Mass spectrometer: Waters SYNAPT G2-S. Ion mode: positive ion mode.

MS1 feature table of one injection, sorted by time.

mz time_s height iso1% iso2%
666.602 1154 6.6e3 - -
284.331 1154 6.1e3 - -
726.522 1154 6.0e3 - -
847.700 1154 5.9e3 - -
913.757 1154 5.7e3 - -
242.284 1154 5.4e3 - -
769.546 1157 9.9e3 87 -
839.653 1157 9.5e3 - -
104.108 1157 9.2e3 - -
150.092 1157 8.8e3 - -
393.209 1157 8.4e3 - -
787.619 1157 8.4e3 - -
349.183 1157 8.3e3 - -
828.657 1157 8.3e3 - -
853.670 1157 7.5e3 - -
791.558 1157 7.5e3 - -
689.992 1157 7.4e3 - -
893.698 1157 7.3e3 - -
900.747 1157 7.2e3 - -
802.639 1157 6.4e3 - -
922.733 1157 6.3e3 - -
685.434 1157 6.3e3 - -
755.531 1157 6.1e3 - -
645.399 1157 5.5e3 - -
305.157 1162 1.4e4 - -
471.287 1162 7.4e3 - -
701.409 1162 7.3e3 - -
365.108 1162 5.6e3 - -
503.314 1162 5.6e3 - -
90.977 1165 1.6e4 - -
555.353 1165 1.6e4 61 -
577.366 1165 1.6e4 - -
464.334 1165 1.6e4 53 -
533.340 1165 1.5e4 - -
226.952 1165 1.5e4 - -
599.379 1165 1.4e4 52 -
511.326 1165 1.3e4 - -
621.391 1165 1.2e4 57 -
158.964 1165 1.1e4 - -
489.314 1165 9.4e3 - -
643.404 1165 7.9e3 64 -
409.182 1165 7.3e3 - -
665.418 1165 6.9e3 68 -
453.209 1165 6.0e3 - -
606.384 1165 5.3e3 - -
497.236 1165 5.1e3 - -
687.431 1165 4.9e3 - -
162.113 1165 4.0e3 - -
709.444 1165 3.3e3 - -
196.181 1171 7.6e3 - -
288.922 1171 2.8e3 - -
128.020 1177 1.5e3 - -
